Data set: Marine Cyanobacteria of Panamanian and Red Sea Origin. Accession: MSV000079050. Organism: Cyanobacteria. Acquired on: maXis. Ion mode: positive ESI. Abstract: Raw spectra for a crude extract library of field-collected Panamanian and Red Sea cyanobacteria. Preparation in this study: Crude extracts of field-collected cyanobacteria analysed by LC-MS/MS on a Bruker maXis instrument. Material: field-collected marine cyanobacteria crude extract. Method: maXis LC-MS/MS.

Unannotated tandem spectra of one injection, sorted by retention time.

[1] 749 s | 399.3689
109.102 3
111.115 4
125.133 3
175.113 3
189.130 2
195.214 5
237.220 4
396.334 5
397.349 61
399.365 100

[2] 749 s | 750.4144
146.115 9
424.325 7
693.350 8
709.382 100
710.385 49
711.381 62
712.387 29
747.484 9
747.531 7
748.515 8

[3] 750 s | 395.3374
109.101 24
121.106 10
137.134 15
151.147 14
207.102 13
282.997 12
303.302 12
393.205 26
393.313 16
395.334 100

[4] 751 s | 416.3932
105.070 46
135.027 37
149.044 31
153.056 87
175.053 36
177.071 46
413.376 65
414.272 31
414.380 100
416.388 82

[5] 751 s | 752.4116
146.115 7
411.370 7
693.347 6
709.380 100
710.384 75
711.378 88
712.380 29
713.381 13
749.643 8
750.536 6

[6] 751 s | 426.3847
95.086 12
105.037 15
137.130 13
163.146 14
175.151 13
378.334 9
405.360 13
423.363 100
424.367 74
426.383 37

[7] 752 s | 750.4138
146.122 4
655.314 4
693.340 3
694.356 3
709.378 100
710.383 56
711.378 53
712.384 21
713.383 6
747.570 4

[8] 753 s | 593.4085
146.117 56
147.120 13
175.152 12
337.163 23
497.388 16
555.471 15
590.438 15
590.565 18
591.447 34
593.402 100

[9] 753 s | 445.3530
145.102 5
149.021 6
149.133 5
163.054 9
175.055 7
189.074 5
399.361 9
407.333 6
443.333 44
445.349 100

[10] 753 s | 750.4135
653.312 2
693.346 4
694.355 2
695.344 3
709.380 100
710.384 44
711.379 46
712.383 19
713.388 2
747.700 2

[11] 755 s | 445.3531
149.135 6
175.055 6
177.073 11
189.165 9
217.106 9
393.364 5
407.340 8
442.445 6
443.333 38
445.350 100

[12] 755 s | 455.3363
119.086 6
149.138 8
151.056 6
161.039 8
173.131 7
191.085 12
257.229 7
453.319 25
453.375 6
455.331 100

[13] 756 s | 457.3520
189.073 6
241.215 6
243.116 5
273.190 9
409.379 5
413.379 5
419.333 12
454.320 5
455.332 83
457.349 100

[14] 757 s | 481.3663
263.194 8
385.349 19
435.361 7
441.316 10
442.318 11
443.335 14
478.431 8
479.234 9
479.332 11
481.368 100

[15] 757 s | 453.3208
161.136 29
180.183 24
407.336 25
409.353 43
411.361 23
433.375 27
436.397 27
450.379 34
451.389 58
453.316 100

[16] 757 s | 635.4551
108.081 34
146.118 12
279.076 12
336.140 13
421.236 17
595.492 21
633.442 40
633.482 36
633.616 17
635.452 100

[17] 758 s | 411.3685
91.054 5
95.084 7
109.102 11
110.103 4
123.115 4
135.118 5
359.369 6
360.366 4
409.352 85
411.366 100

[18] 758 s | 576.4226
146.119 40
279.079 79
335.143 43
363.173 40
419.236 100
475.299 76
476.302 41
531.364 47
532.364 26
576.419 52

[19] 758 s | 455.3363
121.103 10
167.060 10
186.136 12
187.039 10
203.089 16
241.205 14
245.140 16
452.390 17
453.318 52
455.333 100

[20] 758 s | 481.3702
171.124 12
263.199 10
385.353 16
441.318 14
443.334 18
444.335 10
479.330 21
479.394 8
479.440 11
481.367 100

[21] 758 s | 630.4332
279.080 52
335.141 49
363.173 48
391.213 21
419.236 100
420.238 20
475.299 67
476.299 41
531.363 42
628.575 16

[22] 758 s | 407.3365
94.946 11
107.086 12
111.116 20
121.099 12
123.116 12
165.161 13
267.961 11
357.349 11
405.169 11
407.334 100

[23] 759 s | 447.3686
119.084 8
133.100 7
135.113 8
163.057 8
165.075 10
177.075 9
189.077 8
407.329 7
445.349 89
447.367 100

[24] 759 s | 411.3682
95.090 8
109.103 5
149.133 7
155.087 6
291.301 6
359.361 7
361.386 5
408.337 7
409.351 73
411.366 100

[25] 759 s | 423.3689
109.100 7
123.118 11
137.133 8
149.151 7
163.145 7
165.160 9
420.346 14
421.205 12
421.350 91
423.367 100

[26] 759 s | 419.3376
123.140 5
149.042 8
151.042 6
161.137 5
163.056 5
175.151 6
177.077 11
416.390 5
417.316 8
419.337 100

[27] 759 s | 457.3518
163.060 11
177.071 11
177.161 10
189.082 12
215.089 10
273.183 9
443.250 10
454.441 10
455.334 32
457.348 100

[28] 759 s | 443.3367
125.087 18
151.152 18
161.043 37
167.059 18
219.218 26
245.131 20
414.275 19
441.317 60
441.412 20
443.337 100

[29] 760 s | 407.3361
107.089 39
109.099 59
135.121 49
149.129 39
163.146 59
243.796 43
328.289 39
337.016 45
405.172 39
407.335 100

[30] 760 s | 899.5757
507.275 10
522.299 8
538.252 8
594.320 11
595.329 40
596.332 15
867.544 29
868.546 24
869.551 7
899.570 100

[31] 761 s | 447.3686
145.103 10
159.115 7
165.076 9
175.054 8
175.150 6
189.072 8
191.087 8
444.324 8
445.349 61
447.366 100

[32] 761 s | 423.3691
95.083 8
107.086 10
113.040 8
123.115 8
135.117 13
163.145 10
420.344 14
421.205 13
421.349 73
423.367 100

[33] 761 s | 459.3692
109.100 19
121.099 13
123.113 15
163.059 10
175.159 9
217.082 8
310.203 9
419.335 10
457.350 46
459.366 100

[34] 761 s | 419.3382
105.072 49
123.116 100
133.102 56
135.027 50
135.117 68
137.042 57
149.042 75
149.132 74
153.037 49
417.327 88

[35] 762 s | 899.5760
507.276 13
522.299 10
594.321 15
595.326 42
596.330 18
625.265 7
867.540 30
868.545 18
869.545 7
899.568 100

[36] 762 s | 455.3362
111.115 10
187.040 22
188.040 10
409.346 12
410.353 11
411.358 9
452.339 8
452.390 9
453.334 62
455.334 100

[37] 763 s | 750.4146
653.317 2
693.351 3
694.356 2
695.350 2
709.383 100
710.385 42
711.381 42
712.383 18
713.385 3
750.408 1

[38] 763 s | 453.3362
96.085 8
161.043 6
187.036 46
201.073 6
356.715 5
411.366 9
450.383 14
451.214 8
451.384 13
453.335 100

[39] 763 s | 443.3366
123.113 13
163.058 19
175.056 22
189.070 17
201.164 15
397.357 15
425.374 15
441.314 53
441.393 13
443.335 100

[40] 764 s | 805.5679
175.114 9
252.148 7
409.358 16
411.364 8
419.335 8
425.381 12
802.648 7
803.554 7
803.601 10
805.564 100

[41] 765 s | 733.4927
233.085 29
251.094 16
279.088 81
280.093 17
294.135 13
297.099 19
561.334 17
730.519 28
731.519 17
733.487 100

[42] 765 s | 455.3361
163.150 8
171.121 8
187.040 26
189.071 10
411.370 8
417.317 8
452.394 8
453.328 34
453.395 9
455.332 100

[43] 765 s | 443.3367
121.101 25
145.103 21
163.057 16
395.374 13
397.353 14
399.361 22
440.396 19
441.320 39
441.390 21
443.333 100

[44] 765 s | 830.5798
277.112 17
295.120 16
334.167 20
409.351 26
421.353 17
423.370 15
435.368 19
436.363 14
828.556 93
830.575 100

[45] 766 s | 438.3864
123.118 19
147.119 16
177.165 19
215.185 17
233.227 14
275.273 15
330.320 15
435.364 100
436.365 58
438.387 45

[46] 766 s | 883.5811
447.364 29
461.374 12
577.314 12
594.319 34
595.326 86
596.332 27
609.270 12
865.563 41
866.564 35
883.571 100

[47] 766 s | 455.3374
123.117 64
145.103 60
163.146 62
175.080 53
189.073 54
217.029 54
409.347 61
411.371 61
452.391 59
453.324 100

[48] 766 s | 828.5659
288.159 16
334.161 33
374.155 18
421.352 19
718.455 15
768.537 35
769.540 16
770.554 27
826.581 15
828.557 100

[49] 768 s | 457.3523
151.146 14
163.059 10
173.134 10
201.165 13
243.113 12
257.140 19
454.434 13
455.333 78
455.443 16
457.348 100

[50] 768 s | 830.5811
278.104 15
295.120 27
334.168 15
423.362 18
433.352 17
435.370 13
658.439 12
770.557 28
828.559 51
830.572 100

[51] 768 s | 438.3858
93.074 8
109.101 20
123.118 14
135.117 9
175.154 9
233.124 8
421.392 9
435.364 100
436.366 51
438.384 24

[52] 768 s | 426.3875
95.084 7
109.100 7
149.128 7
151.149 6
165.097 8
194.201 9
423.364 100
424.372 62
426.383 48

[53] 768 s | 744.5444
146.113 17
251.097 23
463.227 13
520.286 15
635.364 18
709.381 100
726.641 12
741.705 12
742.518 36
744.544 65

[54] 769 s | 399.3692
97.100 5
119.091 5
133.072 5
135.124 7
150.138 6
283.261 5
373.221 6
397.350 23
399.367 100

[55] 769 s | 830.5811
277.108 10
295.122 11
334.165 12
413.378 11
433.347 11
435.370 15
718.462 13
770.556 24
828.560 27
830.578 100

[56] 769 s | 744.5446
205.087 19
223.097 19
233.081 36
251.091 83
269.101 26
635.372 23
687.484 18
709.381 68
742.522 58
744.538 100

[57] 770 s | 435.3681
109.102 5
135.115 9
158.108 6
163.055 5
163.146 5
177.164 6
217.194 6
432.336 9
433.349 80
435.365 100

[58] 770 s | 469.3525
131.053 8
177.070 9
203.090 10
215.100 8
426.382 8
427.403 10
433.341 8
467.332 47
467.448 19
469.349 100

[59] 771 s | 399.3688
385.341 5
396.344 5
397.352 40
397.429 6
399.365 100

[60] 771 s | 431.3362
91.054 23
123.117 15
162.137 11
175.056 25
177.073 31
245.221 12
357.357 13
416.512 12
429.314 29
431.333 100

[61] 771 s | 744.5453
205.087 14
223.095 15
233.083 17
251.092 100
252.097 15
575.351 18
635.373 14
687.481 15
709.380 15
742.520 37

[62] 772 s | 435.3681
123.120 7
135.117 7
149.131 7
315.297 5
383.359 5
384.366 7
432.338 7
433.137 5
433.348 70
435.365 100

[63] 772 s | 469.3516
115.055 6
163.057 13
285.269 6
423.363 12
424.377 8
425.382 13
431.335 13
467.245 10
467.331 42
469.347 100

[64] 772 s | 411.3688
95.083 6
109.102 22
135.114 8
145.098 6
149.131 9
163.147 5
360.370 8
409.195 7
409.349 53
411.365 100

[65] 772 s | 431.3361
149.039 23
149.131 20
151.058 19
175.061 17
191.088 20
383.368 18
416.347 16
420.282 19
429.797 23
431.335 100

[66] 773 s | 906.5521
538.258 39
552.274 21
565.241 59
567.213 29
607.254 20
625.260 46
627.233 23
903.561 100
904.570 94
906.545 39

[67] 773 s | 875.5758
507.276 24
522.303 12
706.443 13
746.475 22
747.465 15
748.459 12
787.477 41
788.479 29
873.630 14
875.567 100

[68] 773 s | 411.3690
95.090 8
97.100 5
109.102 10
155.177 5
359.367 6
408.192 8
408.330 6
409.179 11
409.351 53
411.365 100

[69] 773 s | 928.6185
298.183 15
326.175 11
372.182 21
390.190 15
503.245 14
868.584 16
869.602 12
872.563 12
900.530 12
928.612 100

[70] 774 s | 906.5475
537.257 17
538.254 24
552.275 19
565.248 33
567.217 20
568.222 16
625.265 30
627.238 19
903.563 100
904.565 53

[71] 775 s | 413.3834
95.088 11
97.096 5
107.084 9
111.115 5
123.120 10
125.134 5
179.180 4
259.211 5
411.364 98
413.380 100

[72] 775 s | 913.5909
464.398 13
477.322 16
521.296 18
609.340 40
610.346 20
881.557 32
882.563 43
911.619 31
911.635 23
913.581 100

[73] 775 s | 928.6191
354.181 8
390.192 13
503.246 13
504.240 10
511.415 7
857.519 11
858.526 8
868.595 8
894.392 9
928.613 100

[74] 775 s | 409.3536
105.037 8
113.046 5
121.104 8
137.129 5
189.138 6
211.241 6
231.173 7
363.353 5
407.331 6
409.350 100

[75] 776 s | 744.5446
233.080 11
251.093 42
269.103 40
308.149 15
572.390 10
632.410 13
684.518 11
687.478 11
742.515 16
744.538 100

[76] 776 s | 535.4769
122.097 26
436.376 17
437.378 22
493.345 21
494.353 16
495.360 25
532.365 18
533.385 21
533.473 47
535.470 100

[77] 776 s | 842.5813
146.117 15
272.160 14
328.149 12
346.164 18
421.343 13
433.346 19
435.361 19
447.365 28
782.545 16
842.574 100

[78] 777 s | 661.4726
122.100 13
549.337 16
550.337 8
619.439 7
657.527 7
658.461 8
658.611 7
659.477 11
659.513 21
661.464 100

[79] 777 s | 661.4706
146.118 21
179.070 11
225.076 14
437.215 11
549.338 30
550.349 9
658.626 15
659.511 13
659.632 9
661.466 100

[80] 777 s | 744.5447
205.086 20
251.090 61
308.147 14
309.153 13
684.517 16
687.484 15
709.372 15
742.521 16
742.723 11
744.538 100

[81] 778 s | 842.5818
300.159 8
318.172 15
346.165 24
421.349 11
433.350 13
435.368 10
448.362 8
783.552 11
839.610 7
842.571 100

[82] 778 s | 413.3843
85.094 9
97.101 6
161.096 9
163.144 6
244.942 10
410.351 11
411.186 10
411.291 7
411.363 100
411.416 11

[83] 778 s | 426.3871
109.107 12
137.131 20
163.146 14
177.171 9
372.407 14
423.362 100
424.366 40
426.383 54

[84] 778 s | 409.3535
95.083 17
109.100 15
119.083 26
123.115 13
125.131 31
135.121 15
237.235 17
360.361 15
407.328 19
409.352 100

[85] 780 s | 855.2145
357.066 16
371.102 16
399.364 15
421.360 16
435.362 25
445.349 15
447.364 21
459.360 22
853.538 15
855.203 100

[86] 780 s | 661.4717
179.070 8
207.065 11
225.076 44
377.195 9
437.214 8
489.319 20
549.340 16
601.447 18
658.500 9
661.466 100

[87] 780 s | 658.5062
161.059 21
179.068 18
207.064 35
225.077 100
226.079 21
377.195 27
489.318 38
549.339 40
601.441 36
658.501 50

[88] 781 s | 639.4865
161.060 38
207.066 20
225.076 100
226.077 16
243.086 22
467.338 19
636.538 15
636.639 18
637.441 15
637.654 20

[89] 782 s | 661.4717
179.071 7
207.066 16
225.077 46
226.080 8
377.194 8
489.320 20
549.343 12
601.445 18
658.502 9
661.467 100

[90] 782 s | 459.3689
149.039 7
163.062 11
165.073 8
175.059 9
177.070 9
421.351 8
456.340 9
457.349 40
457.457 9
459.365 100

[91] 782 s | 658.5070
161.061 26
179.071 25
207.066 38
225.077 100
377.197 18
489.319 60
549.340 28
601.446 39
656.483 17
658.503 43

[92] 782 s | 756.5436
274.146 8
292.160 9
299.060 11
320.149 32
321.156 10
584.391 11
585.392 10
644.411 13
696.516 12
756.539 100

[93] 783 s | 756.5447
246.149 7
256.133 9
274.144 9
320.151 40
321.152 12
472.269 7
584.393 12
644.410 14
696.519 16
756.538 100

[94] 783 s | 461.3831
147.120 7
163.055 7
187.061 6
189.073 6
191.086 7
205.102 8
421.346 9
458.356 7
459.362 41
461.379 100

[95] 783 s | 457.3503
144.089 12
149.043 19
187.166 12
409.381 14
411.372 13
413.381 14
454.428 15
455.333 100
455.444 19
457.347 82

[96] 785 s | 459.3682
95.086 10
153.032 7
163.057 10
175.059 11
189.069 9
287.269 10
421.350 11
456.338 12
457.350 47
459.365 100

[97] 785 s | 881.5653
146.119 11
531.240 28
549.249 32
559.233 30
591.259 100
595.328 33
608.265 22
609.268 33
878.578 10
881.559 30

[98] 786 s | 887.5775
531.240 19
532.244 9
549.250 14
559.235 13
591.262 100
592.265 32
608.263 13
609.271 40
610.277 16
887.570 56

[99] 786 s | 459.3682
126.895 11
163.061 9
165.073 17
175.059 15
231.130 14
267.189 10
421.346 11
456.338 19
457.347 85
459.363 100

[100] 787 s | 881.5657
531.239 41
548.242 15
549.247 22
559.236 20
591.261 100
595.330 17
596.331 15
608.261 22
609.270 59
881.555 26
